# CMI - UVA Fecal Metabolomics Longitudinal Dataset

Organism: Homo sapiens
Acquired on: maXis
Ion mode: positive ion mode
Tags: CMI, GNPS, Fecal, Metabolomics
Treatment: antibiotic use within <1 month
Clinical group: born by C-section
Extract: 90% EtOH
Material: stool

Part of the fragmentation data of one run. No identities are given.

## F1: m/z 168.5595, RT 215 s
    77.0395 7
    78.0354 4
    105.0330 100
    106.0365 18
    112.9911 16
    115.0029 13
    132.9989 5
    157.0499 13
    163.0280 10
    166.0558 23

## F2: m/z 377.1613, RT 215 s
    105.0331 5
    160.9900 8
    179.0022 7
    197.0116 9
    197.0832 11
    206.0879 6
    215.0223 6
    258.1017 100
    259.1029 5
    295.0859 4

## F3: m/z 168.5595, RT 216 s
    77.0363 5
    96.9939 6
    105.0338 100
    112.9915 9
    115.0062 10
    131.0008 7
    133.0177 5
    149.0132 7
    157.0537 7
    166.0556 6

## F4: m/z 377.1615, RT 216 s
    105.0333 5
    160.9916 8
    179.0030 5
    197.0846 10
    206.0881 4
    215.0226 6
    258.1018 100

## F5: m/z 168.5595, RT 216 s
    77.0347 6
    78.0414 7
    85.0273 5
    98.9741 8
    105.0333 100
    106.0350 10
    112.9883 24
    121.0987 5
    125.0604 5
    126.0451 7
    128.9930 5
    130.9985 5
    133.0167 22
    139.9690 5
    151.0268 7
    151.1081 5
    157.0518 6
    166.0559 6

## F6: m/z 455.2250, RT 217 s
    79.0521 4
    81.0705 6
    125.0922 5
    131.0465 4
    133.0997 5
    155.1079 4
    159.1154 10
    216.0857 4
    239.1187 7
    263.0793 5
    267.1158 4
    302.2578 4
    355.2656 13
    399.7400 4
    421.3242 4
    452.2722 5
    453.3442 4
    455.2282 100

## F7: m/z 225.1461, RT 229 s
    105.0349 21
    109.1014 17
    117.0733 13
    123.1157 17
    125.1002 21
    127.1145 12
    139.1111 11
    153.0550 20
    185.1051 11
    188.0000 11
    191.1441 14
    197.0112 13
    197.1179 12
    203.1121 17
    207.1364 17
    209.1538 23
    217.0827 11
    225.1451 100

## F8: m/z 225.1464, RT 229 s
    84.9625 15
    97.9675 47
    100.0769 19
    105.0313 42
    126.0477 17
    135.0797 27
    140.0470 21
    143.1072 15
    158.0093 16
    196.1261 16
    201.0967 17
    203.1068 28
    208.0352 22
    209.0981 19
    210.0119 18
    211.0077 17
    214.9852 17
    225.1504 100

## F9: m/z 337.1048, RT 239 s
    93.0676 2
    145.0987 1
    155.0752 1
    159.1133 2
    160.9892 2
    161.0985 2
    167.1461 1
    171.1230 1
    176.0703 3
    211.0993 1
    221.1004 1
    317.2103 2
    335.1847 4
    335.2193 29
    337.1060 100

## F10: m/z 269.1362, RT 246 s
    82.0607 11
    95.0858 13
    109.0667 19
    109.1030 17
    125.0337 12
    129.0685 18
    133.0637 12
    148.0644 11
    154.1208 12
    166.0811 12
    167.0627 20
    170.0522 15
    174.0207 11
    202.0479 15
    220.0679 13
    224.1708 17
    250.1372 17
    269.1363 100

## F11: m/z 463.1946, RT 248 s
    105.0329 5
    112.9893 8
    138.1305 7
    139.0583 5
    149.0602 6
    159.1145 5
    162.0922 6
    184.0631 5
    211.1663 6
    216.9425 6
    265.1375 6
    289.1421 7
    307.1720 9
    326.1300 5
    341.1641 6
    389.0572 6
    461.2882 8
    463.1948 100

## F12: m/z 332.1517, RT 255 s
    81.0723 7
    83.0868 5
    95.0870 4
    98.0591 5
    98.9840 20
    103.0562 4
    105.0328 18
    149.0598 100
    171.1102 4
    189.0806 4
    247.1309 4
    304.1906 4
    330.2131 18

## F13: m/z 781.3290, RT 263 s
    115.0544 7
    117.0682 10
    129.0670 7
    133.0988 6
    143.0892 8
    161.1039 6
    165.0614 6
    167.0801 7
    180.0838 6
    280.1764 15
    360.1732 8
    375.2164 7
    393.2445 8
    538.6959 6
    581.3286 6
    601.2631 10
    693.9931 10
    781.3240 100

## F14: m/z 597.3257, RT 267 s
    93.0679 21
    94.0680 10
    99.0837 11
    105.0674 12
    115.0594 8
    125.0955 24
    134.8915 13
    155.0370 8
    158.9954 10
    164.0735 10
    181.1280 9
    194.0907 11
    263.0842 10
    278.2101 10
    295.2046 10
    337.1017 9
    595.3398 93
    597.3302 100

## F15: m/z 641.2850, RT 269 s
    97.1003 7
    125.0959 6
    153.0215 7
    153.0904 6
    171.0351 6
    171.0986 5
    189.0442 5
    209.0496 28
    227.0576 39
    227.1267 32
    245.0698 39
    246.0725 5
    263.0799 17
    283.0773 7
    301.0940 8
    453.1801 14
    471.1853 6
    641.2847 100

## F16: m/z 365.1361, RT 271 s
    105.0648 6
    127.0767 6
    147.1142 11
    167.0707 5
    197.0134 5
    202.0962 5
    208.1398 5
    210.1240 5
    220.1321 5
    224.0256 5
    243.1016 7
    246.1394 6
    270.1936 6
    275.2034 7
    363.1280 6
    363.2164 6
    363.2647 6
    365.1378 100

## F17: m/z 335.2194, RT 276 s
    81.0676 3
    87.0439 2
    94.0643 2
    107.0855 2
    121.1013 2
    133.1002 2
    149.0628 3
    150.0624 4
    165.0628 2
    172.1130 2
    217.0800 2
    221.1487 2
    277.2286 2
    279.1639 2
    289.1729 2
    301.1887 2
    333.2147 4
    335.2209 100

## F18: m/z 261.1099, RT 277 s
    85.0136 5
    105.0638 5
    109.0655 4
    119.0867 5
    130.0646 5
    144.9793 6
    145.1216 5
    200.0918 8
    204.1061 4
    211.0618 5
    214.1502 5
    219.0670 5
    233.1075 5
    235.0783 4
    237.1862 5
    253.1488 4
    259.1664 4
    261.1114 100

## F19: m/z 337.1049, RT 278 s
    277.2145 2
    290.1843 2
    335.2196 57
    337.1051 100

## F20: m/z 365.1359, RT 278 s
    83.0523 6
    85.0273 5
    95.0853 6
    120.0893 4
    126.1297 6
    127.0714 4
    135.1173 9
    145.1011 7
    159.0423 8
    193.1248 4
    211.0891 7
    244.0054 5
    250.1558 4
    258.1295 6
    360.3422 5
    363.2118 6
    363.2491 6
    365.1376 100

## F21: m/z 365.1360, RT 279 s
    81.0676 4
    95.0849 9
    122.0692 4
    149.1309 6
    155.1139 4
    157.1015 4
    196.1342 4
    196.1646 4
    211.0955 8
    217.1899 4
    222.1181 5
    257.1389 4
    273.1379 4
    275.2094 5
    317.2597 5
    337.6821 4
    345.2984 4
    365.1390 100

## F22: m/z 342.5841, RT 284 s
    77.0390 8
    95.0494 4
    105.0330 100
    106.0372 8
    132.9711 4
    149.0597 55
    150.0616 7
    150.9838 5
    163.0742 4
    265.0149 8
    283.0258 35
    284.0284 5
    285.0307 4

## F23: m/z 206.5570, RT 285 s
    77.0379 24
    81.0310 4
    95.0451 4
    105.0328 100
    106.0354 7
    133.0181 6
    150.9808 4
    160.9926 19
    163.1156 4
    169.9970 4
    179.0033 12
    179.9955 4
    195.0109 4
    197.0116 28
    204.0641 7

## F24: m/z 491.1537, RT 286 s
    105.0332 17
    149.0590 17
    160.9899 8
    179.0010 7
    197.0126 6
    334.0965 100
    335.0994 9

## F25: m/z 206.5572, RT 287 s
    94.0639 7
    105.0327 100
    106.0355 5
    117.0006 6
    160.9902 17
    179.0006 7
    196.1208 5
    197.0103 11
    204.0500 4

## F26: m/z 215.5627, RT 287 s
    77.0381 13
    98.9751 5
    100.9890 5
    103.0729 5
    105.0332 100
    105.0674 5
    110.9745 4
    117.0027 6
    155.1329 9
    157.0147 5
    159.0989 5
    160.9882 25
    173.1559 8
    179.0014 15
    183.9613 5
    195.0482 13
    197.0118 36
    204.0554 12

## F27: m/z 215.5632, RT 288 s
    77.0405 22
    84.9576 9
    95.0827 7
    100.9330 8
    105.0333 100
    106.0384 17
    123.0861 7
    133.0195 7
    160.9908 33
    165.9949 12
    173.1520 24
    174.0523 9
    179.0020 31
    181.1208 7
    195.0473 24
    197.0109 47
    202.0943 9
    204.0577 9

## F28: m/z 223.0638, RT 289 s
    80.0466 27
    105.0337 100
    106.0074 38
    132.9209 27
    141.9570 27
    150.0347 33
    150.9836 29
    162.1335 27
    181.1050 32
    182.9571 41
    182.9821 39
    186.9932 26
    191.0995 29
    192.9919 26
    209.0142 56
    213.0205 26
    214.9950 33
    223.0654 80

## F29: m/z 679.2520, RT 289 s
    83.0858 7
    149.0592 7
    178.9982 5
    276.1977 4
    337.1036 69
    338.1088 16
    365.0900 4
    365.1370 100
    365.2270 7
    366.1416 20
    453.3032 5
    469.0493 4
    619.2208 10
    620.2256 6
    621.2187 6
    637.1880 4
    677.4008 4
    677.4689 4

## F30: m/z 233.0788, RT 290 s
    84.9602 7
    89.0566 10
    95.0872 8
    100.9918 7
    105.0293 9
    106.0331 7
    117.0906 7
    125.0454 7
    132.0683 10
    151.0766 7
    155.1129 9
    161.0994 8
    163.9784 6
    191.1800 13
    198.0695 6
    205.1753 8
    206.1889 5
    233.0795 100

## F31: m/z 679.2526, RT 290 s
    109.1036 7
    139.0834 4
    149.0595 8
    160.9911 12
    177.1220 6
    179.0050 8
    263.2294 6
    285.0675 5
    337.1054 62
    338.1078 11
    365.1360 100
    365.2297 5
    366.1418 25
    367.1487 7
    469.0496 6
    619.2256 11
    677.3449 5
    677.4723 6

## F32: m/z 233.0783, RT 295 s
    84.9589 14
    93.0690 6
    99.9897 6
    105.0322 19
    121.9662 8
    144.0808 3
    156.0723 5
    159.9721 8
    168.9399 4
    179.0977 2
    197.0150 6
    204.1696 6
    209.0887 4
    218.9669 5
    224.9883 4
    233.0796 100

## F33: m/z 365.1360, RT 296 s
    81.0667 9
    83.0849 11
    85.0648 19
    105.0331 14
    107.0839 12
    109.0673 7
    121.1006 10
    125.0590 11
    165.0579 9
    197.0194 10
    209.1166 16
    237.1895 8
    237.2290 7
    259.1152 7
    284.0437 8
    285.0649 11
    291.2021 9
    365.1374 100

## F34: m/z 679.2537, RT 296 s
    105.0338 7
    151.1109 8
    184.0810 5
    189.1141 6
    293.2061 6
    301.0971 4
    337.1049 46
    338.0996 8
    341.1186 5
    365.1357 100
    365.2083 6
    366.0835 5
    366.1354 21
    367.1455 5
    460.8338 4
    477.2929 4
    677.3738 10
    677.4882 7

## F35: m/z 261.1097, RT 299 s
    97.1020 5
    105.0339 5
    109.0976 7
    111.8871 5
    120.0897 5
    128.9844 5
    135.1235 8
    135.9010 4
    145.0194 7
    149.9724 6
    156.0189 11
    162.9792 7
    193.1219 7
    209.1498 5
    219.0450 4
    233.0354 4
    244.1197 8
    261.1109 100

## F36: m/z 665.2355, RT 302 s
    80.0536 4
    133.0862 5
    177.1123 6
    337.1054 56
    338.1087 13
    351.1209 100
    352.1252 18

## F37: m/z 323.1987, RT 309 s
    109.0038 14
    137.0005 100
    155.0112 20
    193.0623 6
    211.0735 24
    267.1356 16

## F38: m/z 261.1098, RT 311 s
    84.0821 19
    95.0572 10
    95.0857 15
    97.0996 18
    107.0849 19
    118.0691 22
    135.0819 19
    135.1176 22
    160.0629 18
    165.0257 16
    178.0729 15
    185.9972 14
    193.0342 15
    203.1008 13
    219.0158 10
    230.1500 20
    251.1489 18
    261.1121 100

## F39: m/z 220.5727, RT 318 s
    77.0365 11
    81.0355 7
    90.9478 7
    95.0477 12
    105.0335 100
    116.9807 6
    121.1025 6
    131.9741 6
    150.9837 6
    151.1533 5
    161.9969 9
    178.9992 17
    179.0644 5
    182.9707 8
    184.0856 6
    193.9772 6
    197.0176 12
    215.0251 14

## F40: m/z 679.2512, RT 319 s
    337.1053 100
    338.1096 22
    365.1361 56
    366.1401 12

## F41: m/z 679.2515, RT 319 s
    337.1061 100
    338.1074 21
    365.1366 55
    366.1394 16

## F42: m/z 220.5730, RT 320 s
    79.0551 19
    85.0955 10
    86.0615 15
    105.0338 100
    105.0687 12
    109.0628 13
    116.9796 12
    119.0494 11
    119.9321 11
    121.0875 13
    123.0915 10
    123.1126 8
    130.9804 10
    182.9688 8
    184.0030 10
    196.9968 10
    198.0143 9
    215.0169 17

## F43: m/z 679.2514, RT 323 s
    89.0593 4
    337.1046 59
    337.2004 4
    338.1079 14
    355.2163 4
    365.1354 100
    366.1425 30
    367.1430 4
    676.3900 4
    676.9020 5
    677.4119 5

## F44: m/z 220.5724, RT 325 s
    77.0386 14
    105.0327 100
    106.0365 5
    147.9884 5
    160.9881 8
    163.0728 12
    165.0249 5
    168.9937 5
    179.0020 15
    184.0009 4
    186.0857 4
    197.0104 13
    215.0228 27

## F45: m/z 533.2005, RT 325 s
    105.0328 44
    160.9908 11
    163.0755 31
    179.0022 10
    197.0114 10
    215.0235 7
    301.1101 15
    362.1280 100
    363.1310 13
    399.1114 5
    503.1384 12
    504.1422 5
    521.1467 4

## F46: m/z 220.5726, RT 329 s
    77.0376 6
    79.0525 4
    105.0324 100
    106.0367 7
    108.9741 5
    150.9848 6
    160.9928 18
    163.0757 15
    165.9892 5
    179.0017 19
    197.0121 19
    215.0231 24

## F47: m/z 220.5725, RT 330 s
    77.0380 10
    95.0479 7
    105.0103 4
    105.0326 100
    106.0364 7
    116.9996 5
    150.9859 5
    160.9951 8
    163.0730 23
    179.0018 6
    197.0112 28
    215.0207 17

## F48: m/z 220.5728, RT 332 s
    105.0334 100
    106.0371 5
    160.9924 7
    163.0752 17
    179.0031 10
    197.0106 12
    215.0234 15

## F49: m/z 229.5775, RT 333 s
    77.0364 15
    84.9579 6
    95.0472 9
    105.0340 100
    116.9984 10
    131.0012 6
    147.9866 6
    150.0626 11
    160.9892 22
    163.0756 15
    176.0956 7
    179.0015 21
    184.0030 10
    197.0106 48
    200.0568 7
    209.0633 9
    215.0217 43
    218.0709 9

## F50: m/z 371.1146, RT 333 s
    77.0377 11
    79.0548 5
    91.0532 4
    104.9688 4
    105.0329 100
    109.1032 7
    113.0281 4
    149.0633 10
    163.0765 32
    164.0750 8
    165.0491 5
    212.0864 4
    215.0260 8
    259.0968 4
    307.2607 4
    313.2944 8
    321.3106 4
    369.2245 6

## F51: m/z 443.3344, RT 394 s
    78.9297 5
    83.0480 10
    96.0905 5
    118.0852 5
    119.0816 5
    129.0573 5
    145.0969 7
    151.1475 5
    153.1657 7
    158.0967 9
    159.1213 4
    189.0566 5
    195.1440 6
    207.1188 4
    362.1964 8
    407.3238 7
    427.3612 6
    443.3353 100

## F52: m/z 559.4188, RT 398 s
    133.0806 6
    140.9831 4
    151.1488 3
    153.9883 3
    159.1152 3
    165.1241 6
    177.0843 3
    208.0559 3
    218.9952 3
    245.1285 3
    249.0288 3
    260.2046 3
    261.1389 5
    302.8564 3
    403.2413 5
    511.4019 4
    557.4159 5
    559.4196 100

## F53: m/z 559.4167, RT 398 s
    123.0788 5
    127.0743 5
    135.0806 4
    135.1171 4
    155.0907 5
    165.0904 5
    182.1696 5
    183.1021 5
    234.1935 5
    261.1421 7
    263.2267 5
    395.3674 4
    441.1795 4
    530.6328 6
    541.2296 6
    556.3987 6
    557.8480 4
    559.4138 100

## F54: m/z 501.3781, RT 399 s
    82.0686 6
    83.0836 6
    125.0954 3
    131.0015 3
    142.0850 8
    154.0869 14
    156.0325 4
    172.1000 10
    173.1010 3
    196.0207 3
    217.0591 3
    314.2943 4
    482.3284 3
    482.3786 9
    498.3944 4
    499.2656 4
    499.3736 44
    501.3754 100

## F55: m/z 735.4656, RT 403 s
    87.0444 6
    119.0860 6
    125.0996 10
    128.0617 6
    155.1419 7
    171.1005 7
    189.1129 9
    197.0385 7
    211.0957 8
    285.0538 6
    345.8090 6
    405.0605 6
    437.2217 6
    547.3644 7
    717.4501 8
    732.4449 7
    733.4496 17
    735.4657 100

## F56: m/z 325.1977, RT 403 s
    77.0064 4
    146.9906 4
    154.0384 4
    167.1460 4
    185.0485 4
    204.1221 5
    205.1526 4
    210.1860 4
    267.1563 6
    273.2612 3
    291.2786 4
    301.0591 4
    307.1716 4
    314.0485 5
    314.6666 4
    319.2101 4
    323.1458 4
    325.2007 100

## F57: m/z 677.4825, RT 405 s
    89.0609 6
    109.0653 5
    121.0640 6
    164.1339 5
    193.0860 4
    201.1204 5
    337.1101 18
    356.7072 5
    365.1364 41
    366.1564 10
    433.2340 4
    595.1519 5
    634.2256 5
    645.3481 4
    660.4877 5
    674.4090 4
    675.4730 7
    677.4811 100

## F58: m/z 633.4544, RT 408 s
    89.0626 2
    109.0995 2
    163.1501 1
    177.1114 4
    198.2259 1
    221.1267 1
    291.1911 2
    295.1521 1
    307.2618 3
    308.2669 4
    323.1491 2
    337.1822 1
    352.0600 2
    525.2819 1
    630.4000 2
    631.4169 12
    631.4659 2
    633.4568 100

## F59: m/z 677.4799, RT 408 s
    89.0617 8
    119.0905 5
    123.0811 6
    131.0604 6
    151.1436 5
    225.1230 6
    307.2646 7
    316.1956 7
    337.1021 24
    338.1044 9
    365.1344 54
    366.1424 12
    505.3536 5
    547.3750 7
    586.4368 6
    675.4135 6
    675.4567 7
    677.4839 100

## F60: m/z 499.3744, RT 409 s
    99.0426 7
    100.0755 6
    112.0816 6
    133.0848 9
    147.1086 7
    151.0784 9
    230.1337 6
    239.2398 11
    261.1089 6
    263.2282 6
    397.1867 7
    419.3434 8
    452.8006 6
    496.2588 9
    497.2760 6
    497.3313 9
    497.3601 10
    499.3781 100

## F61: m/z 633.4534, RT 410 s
    95.0485 6
    121.0993 6
    163.0145 7
    177.0352 6
    199.1378 6
    209.1323 8
    215.9068 6
    225.0460 7
    251.2493 9
    268.2557 6
    269.0484 6
    279.1586 6
    308.2678 8
    334.1999 6
    337.2077 8
    480.2217 8
    631.4180 35
    633.4583 100

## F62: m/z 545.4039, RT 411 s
    83.0861 3
    89.0571 3
    109.0626 2
    123.0392 3
    137.0585 3
    190.0847 2
    199.1458 3
    209.1217 2
    263.0501 3
    319.1058 6
    375.1717 3
    431.2345 4
    433.2659 3
    487.3107 5
    528.3942 3
    543.3083 2
    543.3799 3
    545.4027 100

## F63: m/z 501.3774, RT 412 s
    153.1103 3
    171.1130 3
    176.9999 2
    191.1482 2
    233.0471 3
    235.1152 2
    240.1441 2
    255.1529 2
    311.2457 2
    328.1920 3
    337.1912 2
    429.0835 2
    498.2537 5
    498.2783 4
    498.3679 3
    499.2455 3
    499.3738 24
    501.3780 100

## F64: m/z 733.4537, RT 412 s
    97.0982 5
    99.1113 3
    211.0938 8
    227.1246 9
    232.1690 4
    319.1900 6
    319.2217 7
    405.2371 4
    431.3149 3
    545.3485 6
    546.3503 4
    563.3309 3
    694.4895 4
    729.4075 4
    730.4497 4
    731.4287 5
    731.4824 5
    733.4504 100

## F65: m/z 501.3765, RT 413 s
    108.0929 2
    109.0995 3
    113.0934 2
    126.1007 3
    227.0553 3
    227.1317 4
    241.0301 2
    245.1411 4
    307.2635 3
    415.2290 3
    485.3291 3
    498.2811 5
    498.3699 4
    499.2459 3
    499.2808 3
    499.3086 4
    499.3754 25
    501.3774 100

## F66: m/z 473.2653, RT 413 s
    83.0846 6
    89.0211 7
    97.0667 12
    111.1164 8
    113.0247 6
    121.1037 5
    145.0850 11
    195.1151 6
    215.0343 7
    231.0167 6
    259.0334 5
    263.2438 7
    311.2240 7
    320.2278 5
    341.7202 5
    389.1723 6
    471.3313 28
    473.2661 100

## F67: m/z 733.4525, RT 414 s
    97.0999 9
    119.0838 7
    168.9384 7
    184.0723 8
    189.1135 7
    303.1346 7
    363.1791 7
    365.1432 9
    365.6751 7
    413.2084 7
    437.2036 7
    488.3656 6
    508.4054 7
    545.3446 13
    621.8819 7
    731.4298 9
    731.4722 14
    733.4471 100

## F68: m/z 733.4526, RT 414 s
    109.1023 7
    179.1036 9
    179.1528 8
    184.0766 8
    227.1268 8
    228.1353 9
    247.0935 8
    319.2211 17
    405.2307 8
    415.2151 11
    417.2930 8
    437.2154 9
    545.3320 10
    713.4831 7
    717.4845 11
    730.4595 12
    731.4946 7
    733.4503 100

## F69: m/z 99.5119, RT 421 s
    84.9366 6
    85.9928 9
    88.0039 21
    89.0012 17
    97.0097 100
    98.0060 25

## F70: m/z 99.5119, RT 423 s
    78.9986 10
    88.0044 39
    88.0414 6
    89.0041 11
    97.0091 100
    98.0056 18

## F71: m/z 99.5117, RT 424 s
    88.0037 75
    89.0030 27
    90.9370 10
    97.0081 100
    98.0072 28

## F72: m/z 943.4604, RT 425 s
    179.0698 5
    259.0379 11
    315.0943 15
    316.0992 8
    527.2439 11
    545.2471 12
    601.3113 100
    602.3152 15
    603.3215 4
    659.2919 4
    941.6531 5

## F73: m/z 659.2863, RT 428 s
    83.0819 7
    105.0322 10
    117.0896 7
    135.1181 11
    166.1271 9
    186.1252 8
    207.1310 8
    209.1629 8
    235.0571 7
    249.1504 8
    273.1227 9
    301.2075 8
    351.2229 7
    359.2306 7
    583.5977 7
    639.3083 7
    657.4623 32
    659.2852 100

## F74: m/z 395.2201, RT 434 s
    116.9693 17
    130.9992 15
    143.0000 14
    158.9973 17
    170.9962 20
    173.0175 20
    174.9911 30
    181.0515 12
    184.9837 17
    187.0238 12
    189.0041 15
    197.0842 13
    313.1678 29
    331.1754 29
    349.1889 49
    367.2015 100
    368.2007 19
    369.1954 23
